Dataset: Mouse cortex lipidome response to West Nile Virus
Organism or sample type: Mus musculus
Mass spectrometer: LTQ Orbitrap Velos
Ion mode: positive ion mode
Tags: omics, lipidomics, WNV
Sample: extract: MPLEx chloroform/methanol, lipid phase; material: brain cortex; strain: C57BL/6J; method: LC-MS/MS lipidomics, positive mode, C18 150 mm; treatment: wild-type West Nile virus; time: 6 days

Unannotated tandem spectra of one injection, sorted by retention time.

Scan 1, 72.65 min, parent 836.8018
184.0728   100
184.2289   4
185.0764   13
186.0762   6
226.9282   3
268.0143   3
276.7118   3
289.0860   3
400.6595   3
448.4726   4
489.2482   4
641.6726   3
659.1895   4
714.6644   3

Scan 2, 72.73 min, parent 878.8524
311.3507   4
337.3801   6
368.1997   3
381.3412   7
451.7113   4
507.4992   6
551.5906   19
576.4789   4
577.5592   65
579.6503   100
597.9276   5
605.6363   71
607.5287   5
619.6395   4
664.0428   6
780.9941   4
794.7856   3
832.8489   4
840.9841   4
856.0620   4
860.6932   27
861.8824   52

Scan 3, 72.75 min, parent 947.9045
443.4808   2
451.4876   12
479.5310   5
483.3685   2
521.6411   2
536.7618   2
537.5660   5
551.4977   25
579.5921   2
637.7919   2
667.5280   3
735.8024   2
762.0371   3
860.0867   5
890.1167   4
905.8864   2
910.0470   3
910.7209   2
912.0800   3
930.0665   5
930.8074   6
947.8972   100

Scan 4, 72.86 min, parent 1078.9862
339.3004   14
423.3574   18
479.5399   16
507.6167   10
637.5657   11
651.6127   12
654.7729   11
665.7427   17
679.6129   10
693.7316   15
763.4427   14
792.4784   11
819.7402   18
833.9136   15
861.9779   18
977.2147   11
1019.2057   22
1022.1770   16
1035.1112   10
1036.7302   23
1061.1803   100
1062.1444   25

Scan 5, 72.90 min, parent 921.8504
269.0333   37
299.0542   27
469.4359   30
549.5271   28
588.6283   27
639.8452   35
653.5802   32
664.7087   33
665.7106   39
670.3035   34
719.1583   34
759.4005   37
792.0833   39
795.2047   35
810.0074   82
835.6494   38
839.0051   54
862.4187   38
886.1932   27
903.5890   87
904.1962   100
905.0991   89

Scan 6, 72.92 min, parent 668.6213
244.9532   8
283.3283   20
289.1844   8
295.3181   8
311.3545   22
312.3512   7
321.3037   8
325.2581   8
340.1159   11
369.4483   39
370.4307   90
371.3849   100
398.3532   6
409.3321   7
411.3849   6
525.2502   7
609.1952   10
611.6696   17
650.7249   42
651.6607   33
652.5455   39
660.2301   8

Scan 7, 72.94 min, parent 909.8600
240.0782   23
362.4402   40
366.3889   29
433.4784   46
493.6931   20
532.5576   37
581.5565   30
606.8821   59
608.7654   60
638.6915   30
649.5886   43
655.0686   23
661.5836   35
719.7644   23
786.0403   48
809.5920   28
827.9148   26
846.8979   21
852.2363   33
874.2679   19
891.9889   100
892.9608   70

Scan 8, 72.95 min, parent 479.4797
223.1996   2
387.3662   4
405.4152   17
407.4472   4
425.4054   100
426.3903   5

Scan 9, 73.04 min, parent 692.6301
370.4309   38
385.9689   22
423.2433   19
437.4402   53
451.4028   22
552.7928   70
557.6613   24
570.4885   35
582.6121   43
589.6664   100
598.6105   38
608.5605   31
621.9592   47
648.7101   25
657.6954   42
665.3965   45
674.3251   32
675.7277   16

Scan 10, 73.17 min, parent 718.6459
181.1198   8
223.2190   6
251.2603   8
264.1030   6
269.2219   4
278.1241   7
515.1708   11
536.7595   23
575.7266   7
586.2170   48
606.9334   10
619.4623   13
633.5410   9
643.8698   7
644.7271   19
658.5482   5
664.9006   34
682.5989   23
699.8318   22
700.7156   100
701.6294   42

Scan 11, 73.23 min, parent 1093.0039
423.4020   7
425.4514   8
493.5666   8
513.2628   9
623.5949   7
654.8470   8
665.5551   15
679.7570   22
721.7195   6
787.7089   9
806.1993   9
809.6045   14
833.9263   6
861.9869   9
864.0298   8
940.7142   8
995.1863   8
1037.0342   16
1046.3146   7
1063.0835   12
1074.1371   8
1075.1212   100

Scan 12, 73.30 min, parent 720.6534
184.1039   14
312.2146   29
380.3966   68
406.7820   79
413.1492   17
455.2610   16
492.1929   14
495.3775   45
532.4883   48
593.4816   53
594.6567   75
635.3903   28
661.4796   30
664.3153   39
665.5909   60
667.2373   57
685.5818   35
698.6786   38
701.9637   59
702.7325   100

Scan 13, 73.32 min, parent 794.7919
265.2860   13
424.9483   9
505.1337   8
551.8729   12
596.4597   11
615.9260   22
625.7542   9
633.8281   18
651.4420   22
654.6959   59
671.9631   10
680.7789   15
707.4202   15
712.9647   17
722.1735   17
751.5535   24
760.7185   14
762.9792   10
765.6746   9
772.0731   31
777.8480   100
778.7303   15

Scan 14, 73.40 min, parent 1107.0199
311.2592   5
353.2852   6
451.5325   12
470.4479   8
631.4589   8
749.6587   4
796.8340   15
826.8120   6
840.7695   10
914.8922   7
923.9055   10
1047.4436   31
1049.2164   10
1061.2468   17
1062.2206   20
1065.2439   32
1072.0322   10
1074.9948   8
1078.9728   18
1079.5762   14
1089.2021   100
1090.3778   13

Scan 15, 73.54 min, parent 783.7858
94.0488   4
108.9429   3
123.1435   3
146.9810   8
184.0726   100
185.0769   14
216.8951   3
256.7953   4
264.2701   5
301.1701   4
397.0518   4
409.4315   4
509.6505   4
531.4564   4
625.2871   3

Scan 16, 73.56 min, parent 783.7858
184.0572   42
184.9638   13
362.9461   9
387.1349   11
393.4133   8
477.3445   6
480.1950   12
531.7059   7
578.5463   7
600.5573   17
603.5966   15
642.6888   10
653.5271   6
657.6804   9
695.6746   9
699.8340   11
706.5027   6
724.3085   100
725.0559   11
735.2441   8
748.2905   6
765.8064   51

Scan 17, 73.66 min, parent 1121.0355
353.2075   14
423.4368   40
549.6434   13
651.7068   11
665.7163   11
707.5675   14
768.8669   14
791.1871   17
805.8615   41
815.9595   17
833.8036   27
875.8619   13
985.8470   13
1038.0134   17
1061.3348   24
1076.4518   13
1077.4202   51
1080.1251   19
1085.0608   28
1086.4150   12
1103.0886   100
1104.3464   48

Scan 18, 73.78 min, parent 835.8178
184.0988   100
185.1595   51
267.0377   25
438.4875   20
452.3752   20
453.3974   27
467.2502   41
527.3353   17
551.8752   24
647.5693   17
653.9624   21
655.7161   23
660.7155   20
747.5654   29
775.8103   26
776.8729   16
777.5723   28
791.2815   31
793.7063   34
799.9137   24
804.8235   24
818.2103   76

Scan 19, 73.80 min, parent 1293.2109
825.9885   11
837.8500   22
896.8077   9
1039.7147   15
1089.3839   21
1179.7288   17
1180.9652   20
1189.3092   16
1193.4016   36
1218.2917   19
1219.4967   24
1232.3579   10
1235.5167   15
1246.6920   53
1247.7080   30
1248.3983   13
1250.3979   12
1256.3502   13
1258.4475   26
1261.6096   12
1275.4351   100
1276.3098   14

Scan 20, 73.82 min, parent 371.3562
136.0820   33
147.1258   30
150.1541   28
161.1141   28
162.1923   28
190.1101   32
203.1944   29
217.1494   35
234.2363   43
235.2882   39
244.2633   37
258.2678   36
259.2555   100
260.2681   31
261.2916   37
274.3101   28
275.2545   30
288.2468   31
289.2688   50
329.0379   78
353.1931   45
355.0715   73

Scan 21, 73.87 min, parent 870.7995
245.1610   8
423.3573   21
451.5146   27
457.4169   12
485.4799   16
499.4734   11
507.5964   12
528.7249   8
541.5429   11
550.2848   10
571.6559   8
586.5664   12
685.6655   8
752.8087   11
779.8634   8
785.7582   34
810.3673   13
811.3295   16
835.8025   8
852.7268   100
853.6056   9
861.8713   23

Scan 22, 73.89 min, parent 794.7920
285.2902   20
297.1546   17
311.3286   51
325.3198   62
331.3627   23
339.3958   53
353.4107   100
395.3266   20
409.4574   43
423.4436   41
437.7784   64
493.5864   28
523.7322   16
535.6790   77
549.6840   23
614.7352   76
646.4714   30
648.7225   19
653.7808   21
758.6373   15
775.2542   24
776.5133   24

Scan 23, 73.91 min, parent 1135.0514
451.6740   16
707.5775   25
721.9366   42
749.8192   46
776.6978   26
792.0326   41
964.7163   14
1063.2347   24
1075.4081   21
1079.0682   44
1080.0686   17
1087.0267   50
1089.2294   26
1091.3854   33
1094.1409   26
1099.2220   29
1101.3135   19
1104.4644   34
1105.0742   15
1116.3475   61
1117.2094   100
1118.1738   68

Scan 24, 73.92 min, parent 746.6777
95.0853   9
97.1010   5
109.1005   4
117.9153   3
121.0996   3
124.9995   3
133.0854   4
135.1145   3
184.0727   100
246.8351   3
267.2953   3
369.3531   3
375.7790   3
436.1352   2
478.7439   3
504.9653   2
605.4409   2
605.5480   18
615.4444   3
664.6760   3
740.3870   3
743.0238   2

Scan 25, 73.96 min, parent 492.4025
432.4346   4
433.2994   3
447.3372   100
456.4719   3
474.4301   15
475.3707   6

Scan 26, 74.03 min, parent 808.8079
339.3780   16
340.3352   9
353.3618   4
354.4390   6
367.3334   49
368.3473   51
382.4528   4
395.4138   38
396.4348   43
423.4102   81
424.4431   95
437.3654   15
438.4453   5
452.5066   80
465.5027   5
466.4830   26
479.5780   42
480.4829   100
493.5501   12
494.4749   23
507.5652   18
792.7543   12

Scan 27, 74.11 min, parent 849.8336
191.0526   26
413.2700   24
439.2829   24
447.4832   31
501.2153   27
570.4922   30
575.6312   27
576.5601   23
601.6641   25
667.4114   51
745.8076   21
765.0394   26
789.6160   55
790.6979   52
811.7310   25
813.9276   57
820.7910   24
830.9326   39
831.9231   100
832.8380   51
835.2059   32
842.5592   25

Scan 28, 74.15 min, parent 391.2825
71.0904   8
113.0553   32
148.9577   100
166.9684   20
261.1625   17
279.0997   99

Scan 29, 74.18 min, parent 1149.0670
278.2736   27
638.5648   9
735.8834   88
805.8989   37
809.8088   17
834.1179   100
891.3140   31
893.7981   6
979.0035   22
1021.1709   20
1028.6693   33
1074.2739   22
1089.0006   71
1094.9976   23
1099.1063   20
1100.6038   32
1106.1377   8
1107.0001   26
1113.1920   18
1126.7401   40
1131.2949   31
1132.2051   50

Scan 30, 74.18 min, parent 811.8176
124.9995   7
184.0727   100
185.0762   12
195.0313   2
264.2681   7
265.2711   4

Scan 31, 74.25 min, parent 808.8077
184.0487   99
184.9403   15
279.7134   17
311.3775   15
325.2081   28
367.4330   38
479.5444   49
521.7736   16
535.5723   67
549.5969   23
563.8279   55
596.8776   25
624.4716   24
628.8141   45
646.6544   41
699.0997   14
710.8025   17
749.7732   100
762.5165   15
766.4110   22
784.9843   22
790.8499   13

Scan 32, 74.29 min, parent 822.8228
353.3454   30
367.3644   25
381.4580   50
382.3723   52
396.4225   32
409.3725   28
410.4680   39
423.4401   20
424.4412   27
437.3781   39
451.5411   92
465.4897   57
466.5013   64
480.5309   100
494.5657   50
507.5924   57
508.5898   74
522.6213   16
536.7422   13
765.5740   15
805.8245   20
806.9373   17

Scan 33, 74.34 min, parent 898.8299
423.4706   49
429.4678   9
451.5424   100
457.4610   74
479.4676   60
480.1552   10
485.3846   64
499.3836   6
507.5350   20
513.5317   51
541.5968   26
577.7372   14
584.1346   6
599.5525   17
642.4417   6
784.8795   6
813.4058   8
838.6925   13
840.7158   15
880.4630   10
881.5856   71
882.2291   14

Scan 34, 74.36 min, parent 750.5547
184.0521   9
214.1315   9
266.2667   10
361.3005   17
364.2682   15
365.4044   15
366.2778   35
386.2870   19
390.3267   80
480.2741   9
567.7649   7
609.5275   100
627.8180   8
652.6273   17
692.4507   16
705.7997   14
707.0590   9
714.7371   12
718.5842   10
732.0425   30
732.7283   80
733.7150   19

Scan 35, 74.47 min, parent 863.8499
184.1785   16
333.0378   16
425.4478   16
431.4260   34
452.2673   61
453.3766   36
461.4653   16
495.3770   17
517.5753   26
575.7394   18
656.0443   38
657.3021   16
679.2136   22
687.3418   18
693.5039   17
695.3467   14
712.5818   23
743.8180   16
827.8823   16
845.8809   100
846.8269   33
854.7977   96

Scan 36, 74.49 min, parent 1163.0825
409.4247   21
465.6960   14
537.7103   25
693.6269   25
749.8806   32
777.7480   37
792.2440   80
805.8417   54
883.8582   35
889.9153   19
971.0244   35
1050.9706   56
1102.9393   45
1103.8452   26
1105.4501   23
1112.0051   33
1120.1133   13
1121.2528   65
1122.6176   31
1144.6617   100
1145.3416   83
1146.4117   15

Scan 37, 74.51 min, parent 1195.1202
243.2995   17
305.8580   42
478.3842   26
545.6345   19
551.4048   35
622.8535   24
646.7662   16
755.7628   26
843.6614   17
849.8650   29
1025.1781   32
1027.9719   27
1050.8702   21
1118.6140   15
1134.4725   15
1148.4546   92
1152.0509   18
1158.9896   18
1176.5435   22
1177.2877   100
1178.2104   45
1179.2631   46

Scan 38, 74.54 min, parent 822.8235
353.3842   100
381.3531   41
409.4946   32
423.4736   39
479.5137   66
507.6133   97
525.5413   21
535.5645   40
539.6403   24
563.6058   43
630.4480   27
681.6903   67
689.3549   22
694.5520   22
751.6180   21
764.7223   36
788.9874   29
795.0500   60
795.8932   25
804.7959   82
806.5519   43
813.2495   39

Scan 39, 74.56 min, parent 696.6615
309.3269   7
311.3822   20
329.1796   6
351.9576   6
423.3490   9
441.5291   8
519.3424   6
524.5531   6
551.5051   6
584.6286   6
585.3550   10
599.6298   7
615.7321   9
621.5065   7
636.5144   6
637.4256   10
638.4038   11
640.5444   12
648.3789   10
660.7097   8
678.6964   42
679.5613   100

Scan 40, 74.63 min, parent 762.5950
184.0221   100
185.0794   10
186.1153   4
378.6930   2
393.3016   3
431.3310   2
504.9352   4
577.7394   6
621.5443   4
727.3347   4
744.8258   8
745.8123   23

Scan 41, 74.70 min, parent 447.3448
141.0564   56
148.9922   6
289.0583   100
307.2456   21
429.4978   5

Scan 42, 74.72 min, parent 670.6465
296.2009   16
340.1408   9
340.9796   6
381.3740   11
414.3092   27
415.2699   12
426.3195   6
436.3948   6
437.3239   9
482.5600   7
484.4477   13
503.3946   8
510.4175   16
511.7993   14
522.7176   10
523.5416   8
562.3118   7
606.6395   11
610.2609   16
635.7418   15
652.5587   100
653.4030   65

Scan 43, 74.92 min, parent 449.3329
141.1196   31
143.1154   7
251.2763   6
289.1564   5
290.1490   24
291.1735   33
308.7156   9
332.0580   8
333.3336   8
335.3818   7
346.9846   5
361.9056   7
389.2372   23
391.3245   15
393.4154   7
404.3202   5
405.7849   6
408.4354   6
413.7065   12
431.4551   100
432.2520   17
433.3214   6

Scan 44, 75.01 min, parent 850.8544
353.3553   12
354.4255   17
368.3914   16
381.3866   31
382.3856   25
410.5025   11
424.3697   12
437.5074   19
451.4549   14
452.5114   22
466.6762   12
480.5402   41
493.5534   28
494.5541   30
507.7444   57
508.5943   100
521.6666   19
522.6915   26
535.7593   11
536.8433   27
833.8646   13
834.7760   14

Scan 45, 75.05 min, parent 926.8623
423.4608   37
451.4366   65
457.4844   37
461.7584   5
465.7706   8
479.5623   45
485.4479   51
513.4896   100
527.6475   5
535.5311   14
541.6835   36
569.6428   6
655.8099   6
741.4042   12
792.4768   6
806.6104   8
814.9484   8
842.5880   6
868.6681   5
908.4474   13
909.1235   28
909.8895   8

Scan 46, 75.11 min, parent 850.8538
367.3108   31
381.3234   9
435.3058   9
451.4236   13
465.4963   13
479.5851   82
493.5169   13
507.5748   100
535.6186   77
549.6815   19
551.4445   13
577.5555   18
579.4384   10
622.5077   19
645.7332   12
739.6827   8
743.3828   8
791.3817   34
807.8683   7
813.1079   11
833.0066   56
833.9738   19

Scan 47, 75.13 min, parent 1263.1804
347.2462   20
737.6297   39
847.8329   22
874.0386   25
890.0609   41
915.6565   53
942.1167   30
947.5428   42
953.8817   71
1004.7919   52
1111.4069   22
1122.3828   30
1136.0554   25
1175.3815   20
1204.9331   27
1207.9220   27
1209.6797   26
1217.2686   47
1220.4612   58
1244.5132   23
1245.3109   30
1246.3750   100

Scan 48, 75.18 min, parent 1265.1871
305.2399   13
360.2745   9
415.2860   22
485.7624   9
496.3350   18
546.5159   11
567.4138   9
577.6050   9
602.3723   13
768.7474   22
825.9650   10
836.6915   14
899.8798   11
980.0336   9
1029.2950   11
1037.2682   16
1179.9718   11
1204.8873   18
1218.4148   23
1246.4684   40
1247.3409   52
1248.4457   100

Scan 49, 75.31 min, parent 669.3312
283.3305   10
295.2174   90
303.3496   3
311.2791   19
339.9722   18
357.1942   4
362.3583   5
380.3906   5
499.4010   3
552.0204   7
565.4728   3
569.2603   3
570.6690   3
571.5218   6
579.4270   3
605.5441   3
609.4453   12
613.4461   4
642.8651   5
650.7367   29
651.7225   66
652.5314   100

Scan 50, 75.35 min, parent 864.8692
367.4234   20
381.3602   10
382.4589   8
395.4500   23
396.3882   12
423.4962   29
424.5046   26
452.5399   24
465.5630   8
480.5637   39
507.7167   71
508.5589   100
521.5996   10
522.7155   8
535.6483   26
536.6300   38
564.7126   9
683.4581   10
780.7316   13
830.2908   10
847.5532   16
848.4811   26

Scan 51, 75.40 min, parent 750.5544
268.9100   7
355.3502   7
361.3936   20
364.2911   34
365.3667   33
366.2825   13
369.3074   100
385.2940   8
386.3608   12
387.3770   16
390.2235   65
609.6502   76
652.6779   7
690.5359   7
691.8344   10
705.6976   15
707.8256   10
715.6727   11
731.7493   12
732.7380   78
733.7107   41
741.8607   9

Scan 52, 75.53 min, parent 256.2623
109.9826   1
125.9776   1
140.0490   1
144.1857   2
154.0750   2
155.0398   1
159.0072   1
172.1387   1
174.0811   2
180.9234   1
193.1572   1
196.0922   4
210.0759   4
211.1585   2
214.1734   8
220.1780   7
221.2631   2
224.1630   1
225.1760   2
238.1504   22
239.1097   19
256.2646   100

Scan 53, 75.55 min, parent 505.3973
211.0795   9
253.2018   4
271.3404   4
277.2114   5
297.1195   6
355.1352   4
418.1258   6
420.3550   4
432.3578   5
442.3446   5
443.5362   5
445.3859   11
447.2731   4
459.3529   10
463.5192   6
469.3020   4
477.3635   4
478.3533   5
487.4156   100
488.2742   24
489.0772   8
496.9675   29

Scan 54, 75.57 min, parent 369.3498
135.1301   48
147.0672   27
149.1707   32
161.1695   59
175.1003   30
189.2033   43
203.1890   42
215.1356   29
217.2202   23
229.2414   31
233.2303   46
243.2166   98
247.2711   33
257.2487   53
259.2705   71
273.2748   42
285.2650   22
287.2660   77
309.1681   30
313.3118   55
327.0706   100
351.2892   100

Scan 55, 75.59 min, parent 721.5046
184.0440   13
309.2592   11
459.2929   9
479.3717   10
483.4676   8
539.6733   10
578.8717   8
580.6459   18
605.6497   9
606.7637   14
623.8776   16
633.4542   10
661.6775   16
662.7477   11
675.6152   9
679.4261   9
683.3694   9
685.7371   9
689.4835   19
703.2871   38
704.6475   100
712.3213   10

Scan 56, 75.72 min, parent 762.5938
183.9607   100
184.9552   8
378.3155   2
577.5743   3
621.5973   4
663.4652   3
719.5992   3
744.0903   4
744.8988   9
745.8214   30

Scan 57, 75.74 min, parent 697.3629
209.1349   4
293.1901   3
300.3484   5
305.2575   14
311.2916   16
312.3179   10
323.2711   100
339.9821   44
433.4413   3
489.2694   3
577.5174   9
599.5773   31
609.3301   5
613.9582   4
637.2407   19
639.7542   7
651.6302   8
655.4009   6
661.2818   3
678.8977   20
679.6505   34
680.4747   97

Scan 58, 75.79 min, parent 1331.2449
463.4599   41
1122.4100   54
1164.2648   41
1266.5172   17
1271.6139   100
1273.9774   52
1274.8378   55
1277.3385   44
1280.7487   76
1283.5836   40
1288.6744   32
1295.4338   34
1312.4784   89
1313.5939   60
1314.2515   71

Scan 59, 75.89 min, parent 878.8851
325.3087   10
381.2801   10
493.5643   10
507.6651   12
521.6605   12
535.6272   29
549.6351   8
563.8019   7
577.6017   34
579.7083   16
761.2688   12
764.8894   10
787.4934   9
789.5176   11
819.7500   10
820.7118   8
834.7363   7
839.8665   9
842.5640   8
860.6973   11
861.8280   20
878.8907   100

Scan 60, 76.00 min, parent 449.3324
86.1169   7
123.1146   9
141.0952   26
142.1792   12
181.1054   7
263.2866   9
279.2159   8
289.2210   24
290.2987   31
291.1778   36
295.2446   6
309.1323   14
335.3512   12
360.9037   13
389.2326   10
390.2082   6
391.3273   11
403.3930   11
413.4063   10
431.3774   100
432.5077   25
433.2638   7

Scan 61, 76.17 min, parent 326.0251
88.0713   6
109.1067   6
151.1863   4
183.0164   4
194.0668   4
207.2171   7
211.1917   4
233.1550   4
248.1433   4
250.2191   5
252.1025   3
254.1914   3
263.1718   4
265.9840   100
267.0115   54
281.3033   5
284.0880   13
285.0772   3
291.0775   7
307.3396   9
308.2010   63
309.2370   30

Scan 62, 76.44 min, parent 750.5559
361.3314   21
364.2874   33
365.2294   35
366.2786   12
385.3169   6
386.2765   16
387.2615   4
388.3169   5
390.3180   75
392.2268   5
415.3157   5
606.6018   6
609.5796   100
636.6691   5
652.5729   5
692.5487   5
704.9933   9
707.6600   12
715.5859   15
731.7548   9
732.6080   51
733.6821   42

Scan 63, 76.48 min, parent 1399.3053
299.3688   8
347.3731   6
373.3722   6
449.8556   5
464.5287   6
642.7797   6
725.7678   6
762.9213   7
781.8695   18
804.2086   6
806.6643   6
824.8138   7
956.8979   5
986.9707   7
1028.9918   8
1121.9491   6
1132.1804   8
1150.8459   7
1177.0087   6
1287.4790   7
1382.2151   9
1383.3965   100
